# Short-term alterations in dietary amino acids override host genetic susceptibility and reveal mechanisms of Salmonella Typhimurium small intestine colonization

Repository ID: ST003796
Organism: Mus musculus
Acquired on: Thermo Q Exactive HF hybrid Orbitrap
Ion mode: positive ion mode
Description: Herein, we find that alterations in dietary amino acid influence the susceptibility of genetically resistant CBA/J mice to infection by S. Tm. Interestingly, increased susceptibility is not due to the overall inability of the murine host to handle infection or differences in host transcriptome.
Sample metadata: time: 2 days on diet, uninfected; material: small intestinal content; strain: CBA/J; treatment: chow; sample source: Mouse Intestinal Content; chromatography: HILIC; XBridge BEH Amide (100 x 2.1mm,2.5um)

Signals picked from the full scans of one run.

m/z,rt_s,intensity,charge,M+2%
386.2032,567,4.1e5,-,-
398.1781,567,1.1e6,-,-
363.1507,567,4.4e5,-,-
350.1193,567,3.6e6,1,-
378.1141,567,1.6e6,1,-
392.1297,567,7.7e5,1,-
771.3991,567,6.3e5,1,12
643.3588,568,7.3e5,2,-
403.1934,568,1.4e6,-,-
319.1247,568,8.9e5,1,-
322.1244,568,7.7e5,-,-
408.2087,568,5.3e5,1,-
289.1505,569,1.1e6,1,-
281.0801,569,6.7e5,-,-
301.1869,569,4.2e5,-,-
221.0768,569,2.7e6,-,-
116.0705,569,1.6e6,1,-
285.1192,570,2.0e6,-,-
389.2140,570,5.2e5,-,-
465.2091,570,2.4e6,1,-
133.0971,570,2.1e6,-,-
116.0705,570,1.8e6,-,-
281.6345,570,6.5e5,-,-
374.2145,570,4.7e5,-,-
365.1052,570,4.3e5,-,-
614.3040,570,4.0e5,2,-
562.2618,571,6.1e5,1,-
299.1348,571,5.9e5,-,-
625.8584,571,5.6e5,2,-
145.0495,571,7.3e5,-,-
766.2717,571,6.9e5,1,-
557.7946,571,6.8e5,2,-
391.1456,572,1.6e6,1,-
127.0389,572,1.4e6,-,-
259.1400,572,4.0e5,-,-
203.0662,572,5.6e5,-,-
387.1619,572,5.1e5,1,-
312.1551,572,4.1e5,-,-
366.1770,572,4.1e5,-,-
97.0286,573,3.1e6,-,-
145.0495,573,2.3e6,-,-
557.2928,573,1.5e6,-,-
472.2443,573,9.1e5,2,-
91.0392,573,4.5e5,-,-
247.1593,573,5.8e5,-,-
458.1879,573,3.8e5,-,-
725.2453,573,2.9e6,1,8
181.0706,573,5.0e5,-,-
475.2875,573,4.8e5,1,-
317.1932,573,3.8e5,-,-
145.0495,574,3.0e6,1,-
333.1401,574,1.9e6,1,-
356.1561,574,1.7e6,1,-
488.1689,574,4.9e5,-,-
99.0442,574,4.4e5,-,-
321.1290,574,4.2e5,-,-
127.0389,574,3.1e6,1,-
385.2191,574,1.6e6,1,-
289.0915,574,8.7e5,1,-
130.5501,574,8.3e5,-,-
109.0283,574,8.2e5,-,-
519.1930,574,5.6e5,-,-
525.2384,574,5.4e5,-,-
114.0391,574,4.4e5,-,-
292.1136,574,4.1e5,-,-
469.1552,574,3.9e5,-,-
218.1499,574,2.3e6,-,-
130.5485,574,1.6e6,-,-
342.1392,574,1.3e6,-,-
726.2656,574,1.2e6,-,-
204.0866,574,8.9e5,1,-
307.1021,574,8.5e5,1,-
91.0392,574,6.4e5,-,-
275.1235,574,6.2e5,-,-
667.2287,574,5.5e5,-,-
387.1983,574,4.6e5,-,-
277.1392,574,4.4e5,-,-
364.1496,574,4.1e5,-,-
438.1716,574,4.0e5,-,-
307.1498,574,3.8e5,-,-
193.1134,575,2.0e6,2,-
685.2393,575,7.8e5,1,-
271.0810,575,4.3e5,-,-
735.3548,575,3.9e5,-,-
550.2338,575,3.8e5,-,-
487.1655,575,1.9e6,-,-
445.1976,575,4.3e5,2,-
510.2433,575,1.2e6,-,-
837.8885,575,1.1e6,2,-
549.2137,575,7.6e5,-,-
404.2136,575,6.5e5,1,-
816.3362,575,4.0e5,1,-
431.2360,575,5.0e5,-,-
528.1613,576,1.1e6,-,-
91.0392,576,6.0e5,-,-
507.1814,576,6.0e5,1,-
838.8914,576,3.9e5,2,-
510.7450,576,6.2e5,-,-
375.2236,576,5.4e5,-,-
522.2389,576,3.9e5,-,-
727.2687,576,3.7e5,-,-
340.1613,576,5.5e5,1,50
545.2201,576,5.1e5,-,-
260.0529,576,4.4e5,-,-
156.0768,576,1.5e6,1,-
452.1760,576,7.4e5,1,-
492.1934,577,1.3e6,1,-
434.1516,577,7.4e5,-,-
520.1877,577,5.4e5,-,-
341.1566,577,1.6e6,1,-
458.1990,577,1.2e6,-,-
278.0981,577,1.1e6,1,-
146.1288,577,9.9e5,-,-
261.1087,577,5.7e5,2,-
521.2104,577,8.6e5,-,-
448.1670,577,4.9e5,-,-
734.8852,577,4.2e5,2,-
320.1086,578,5.6e5,-,-
345.2130,578,7.0e5,1,-
318.2021,578,5.8e5,-,-
455.2246,578,5.6e5,1,-
274.1396,579,2.4e6,-,-
365.1817,579,1.5e6,1,-
359.1922,579,1.0e6,1,-
390.1616,579,5.1e5,-,-
503.2931,579,4.9e5,1,-
303.1774,579,9.9e5,1,-
432.1724,579,4.5e5,1,-
358.1969,579,9.3e5,-,-
275.1599,579,7.2e5,1,-
462.1828,579,4.2e5,-,-
579.2394,580,8.2e5,1,-
513.3087,580,7.5e5,2,-
226.0822,580,6.8e5,1,-
333.2130,580,4.0e5,-,-
515.2097,580,4.3e5,1,-
359.1559,581,4.7e5,1,-
319.1248,581,2.4e6,1,-
752.8725,581,5.4e5,2,-
224.1757,581,5.7e5,-,-
835.8915,582,2.0e6,2,-
257.1244,582,1.2e6,-,-
267.1563,582,1.0e6,-,-
846.8825,582,4.2e5,2,-
284.1353,582,3.4e6,-,-
677.8149,582,6.6e5,2,-
562.2831,582,4.0e5,-,-
737.1206,582,3.8e5,-,-
218.1500,582,2.8e6,1,-
331.1974,582,9.0e5,-,-
276.1667,584,3.0e6,1,-
377.1302,584,1.5e6,1,-
346.2084,584,8.2e5,-,-
415.2242,584,8.1e5,2,-
406.1567,585,5.5e5,-,-
505.7564,585,4.9e5,2,-
358.1607,586,2.0e6,1,-
260.1549,586,5.4e5,2,-
397.2557,586,5.2e5,1,-
74.0964,586,3.1e6,-,-
243.1089,587,1.6e6,1,-
735.3283,587,8.5e5,2,-
344.1815,587,1.1e6,1,-
430.2171,587,5.6e5,2,-
342.1406,588,2.3e6,1,-
213.0982,588,2.0e6,-,-
358.2083,588,1.5e6,1,-
304.1866,588,1.2e6,-,-
726.2659,588,7.1e5,1,9
520.7960,588,6.7e5,2,-
390.1617,588,6.5e5,-,-
522.8137,588,2.7e6,2,-
304.1615,588,1.6e6,1,-
345.1054,588,3.9e5,-,-
324.0859,589,8.3e5,-,-
271.1036,589,4.7e5,1,-
373.2081,589,6.1e5,-,-
448.2401,589,1.2e6,1,-
275.1713,589,3.8e5,-,-
359.2036,590,9.7e5,1,-
388.1713,590,6.8e5,1,-
781.3835,590,3.8e5,2,-
365.1818,590,4.7e5,-,-
367.1723,590,3.8e5,1,-
386.1668,590,9.5e5,1,-
349.1353,591,1.2e6,-,-
285.1193,591,1.2e6,1,-
249.1445,591,1.2e6,-,-
308.1087,591,7.6e5,1,-
347.1924,592,4.5e5,-,-
258.1449,594,3.9e5,-,-
306.0931,594,3.9e5,-,-
265.1758,594,2.6e6,-,-
689.2109,594,1.4e6,1,9
624.2344,594,4.1e5,1,-
74.0964,595,2.9e6,-,-
444.2200,595,5.5e5,-,-
337.2030,595,5.7e5,2,-
314.1457,595,1.2e6,1,-
277.1394,596,9.3e5,1,-
305.1091,596,5.9e5,-,-
293.1818,596,6.9e5,1,-
388.2076,596,5.4e5,-,-
277.1506,597,1.0e6,1,-
399.1874,597,4.0e5,1,-
545.2790,598,7.0e5,1,-
707.2213,598,4.6e5,1,-
385.2079,598,4.0e5,-,-
376.1460,598,1.9e6,-,-
333.1767,598,1.8e6,1,-
344.1815,598,1.3e6,-,-
535.2930,598,1.3e6,2,-
365.1053,598,1.9e6,-,-
460.2400,598,7.6e5,1,-
181.0707,598,5.4e5,-,-
344.1267,598,5.0e5,-,-
291.1429,599,4.6e5,1,-
74.0964,599,3.0e6,-,-
343.1234,599,3.3e6,-,-
385.1828,599,9.9e5,-,-
304.1502,599,2.0e6,1,-
163.0601,599,8.2e5,-,-
472.1660,599,5.5e5,-,-
243.1088,600,1.4e6,1,7
318.1295,600,1.2e6,1,-
347.1672,600,7.9e5,-,-
475.2588,600,5.0e5,2,-
357.1389,601,6.1e5,1,-
233.1244,601,3.8e5,-,-
81.0340,601,5.8e5,-,-
404.2138,601,9.9e5,1,-
541.1738,601,9.9e5,1,-
563.7960,601,7.4e5,2,-
195.0864,601,7.1e5,1,-
683.8972,601,4.2e5,-,-
109.0283,601,3.7e5,-,-
515.2573,601,6.3e5,1,13
521.2929,601,5.1e5,1,-
270.1196,602,3.1e6,1,-
520.1955,602,1.2e6,1,-
429.2455,602,5.0e5,1,-
405.1979,602,4.0e5,1,-
386.6588,602,3.9e5,-,-
74.0964,602,3.0e6,-,-
683.3956,602,5.6e5,1,-
263.1541,602,4.7e5,-,-
305.1818,603,5.8e5,1,-
374.1920,603,3.8e5,1,-
390.1981,603,5.5e5,-,-
289.1618,603,2.5e6,1,-
303.1774,603,4.4e5,-,-
617.8285,603,4.4e5,-,-
275.1712,604,1.9e6,1,-
118.0861,604,8.4e5,1,-
529.2728,604,7.4e5,-,-
400.1462,604,5.2e5,-,-
617.3270,605,7.6e5,1,-
361.2079,605,7.2e5,1,-
518.7803,605,6.5e5,2,-
332.1926,605,4.0e5,1,-
621.3221,605,3.7e5,2,-
391.1823,605,4.1e5,1,-
363.1144,606,7.0e5,-,-
335.1196,606,5.3e5,1,-
360.1988,606,1.1e6,-,-
387.1620,607,9.0e5,1,8
359.2287,607,8.4e5,1,-
400.2078,607,4.0e5,-,-
344.1452,607,9.6e5,1,-
690.2143,608,6.6e5,1,-
676.3260,608,6.5e5,1,-
689.2109,609,2.2e6,-,-
372.1513,609,8.5e5,-,-
543.2704,609,1.1e6,2,-
449.2393,609,6.3e5,1,-
420.2088,609,4.3e5,1,-
291.1550,610,3.4e6,1,-
300.1302,610,4.2e5,1,-
273.1444,610,1.3e6,-,-
347.1673,610,1.2e6,1,-
359.1560,611,8.6e5,-,-
838.4050,611,8.4e5,2,-
430.1822,611,4.9e5,1,-
234.1449,611,2.4e6,1,-
224.1758,611,8.9e5,-,-
362.1305,612,1.1e6,1,-
319.1724,612,3.9e5,-,-
261.1558,613,2.4e6,-,-
314.1346,613,1.1e6,1,-
375.1986,613,5.2e5,1,-
471.9113,614,3.8e5,-,-
251.1602,614,3.1e6,-,-
289.1618,614,6.0e5,1,-
332.1927,615,5.0e5,1,-
346.1833,615,3.8e5,1,-
328.1251,615,1.9e6,1,-
448.2038,617,5.1e5,-,-
390.2095,617,4.4e5,1,-
447.2198,618,7.3e5,1,-
572.2424,618,1.8e6,1,4
391.1935,618,1.6e6,1,-
376.1826,618,4.5e5,1,-
118.0862,618,7.4e5,1,-
383.2288,618,6.6e5,1,-
263.1238,618,4.6e5,1,-
363.1873,619,1.6e6,1,-
291.1662,619,4.2e5,1,-
153.0328,619,4.7e5,-,-
598.2090,619,5.9e5,1,-
94.0453,620,6.3e5,-,-
111.0100,620,2.6e6,-,-
123.0402,621,2.8e6,-,-
73.5318,621,1.1e6,-,-
123.0402,622,3.5e6,-,-
74.0964,622,3.1e6,-,-
157.0278,622,1.0e6,-,-
132.0142,622,7.2e5,-,-
269.0105,622,5.9e5,1,16
125.0379,622,5.7e5,-,-
311.9718,622,3.8e5,-,-
423.9545,622,1.4e6,-,-
268.9478,622,9.1e5,-,-
156.0309,622,8.6e5,-,-
170.0466,622,6.7e5,-,-
314.9531,622,4.5e5,-,-
270.9454,622,4.1e5,-,-
227.9840,622,3.8e5,-,-
224.9898,622,2.6e6,1,14
339.9667,622,1.6e6,1,19
182.9624,622,1.3e6,-,-
296.9427,622,8.9e5,-,-
424.9554,622,6.7e5,-,-
496.9085,622,5.0e5,-,-
152.0325,622,4.6e5,-,-
412.9202,622,4.0e5,-,-
94.0453,623,2.9e6,-,-
73.5318,623,1.8e6,-,-
355.9797,623,1.2e6,1,43
200.9731,623,6.0e5,-,-
83.5363,623,5.8e5,-,-
83.0380,623,5.5e5,-,-
268.0136,623,4.6e5,1,16
382.9280,623,4.4e5,-,-
411.9238,623,4.3e5,-,-
297.9433,623,3.8e5,-,-
298.9402,623,3.7e5,1,18
82.0143,623,2.1e6,1,19
338.9699,623,1.6e6,1,27
378.9957,623,1.2e6,1,39
192.0618,623,1.2e6,1,-
283.0261,623,1.0e6,1,32
109.0246,623,8.4e5,1,19
146.0299,623,7.5e5,-,-
171.0434,623,7.4e5,-,-
425.9516,623,6.9e5,-,-
150.0513,623,4.1e5,-,-
309.9743,623,9.5e5,-,-
410.9230,623,7.5e5,-,-
115.0043,623,5.9e5,-,-
298.1872,623,4.3e5,-,-
94.0453,624,2.4e6,-,-
82.0143,624,1.7e6,-,-
399.1621,625,3.8e5,-,-
689.1978,625,1.8e6,1,10
735.2037,625,5.1e5,1,-
803.1785,625,4.1e5,1,35
377.1665,625,5.5e5,1,-
218.9743,626,3.9e5,-,-
505.1762,626,5.2e5,-,-
238.1550,627,7.4e5,1,-
204.9950,627,4.4e5,-,-
109.0246,627,6.3e5,-,-
358.6751,627,3.8e5,-,-
204.9949,628,6.8e5,-,-
179.9812,628,3.8e5,-,-
123.0403,629,3.1e6,-,-
74.0964,629,2.9e6,-,-
73.5318,629,1.4e6,-,-
203.9980,629,7.3e5,1,-
316.9774,629,2.0e6,-,-
83.0381,629,4.9e5,-,-
146.0299,629,5.8e5,-,-
94.0453,629,1.8e6,-,-
221.0077,629,8.0e5,1,14
318.9749,629,6.5e5,-,-
206.9922,629,5.3e5,-,-
384.9521,630,5.3e5,-,-
152.0388,630,2.2e6,-,-
596.2395,630,8.0e5,-,-
204.9950,630,7.2e5,-,-
146.0299,630,6.3e5,-,-
317.9778,630,4.8e5,1,-
347.1672,630,1.5e6,1,-
244.0237,630,6.8e5,-,-
267.0194,630,3.8e5,-,-
130.0169,630,1.3e6,1,-
522.2029,631,3.0e6,-,-
319.1611,631,1.4e6,1,-
161.9706,631,5.7e5,1,16
331.1348,631,5.5e5,1,-
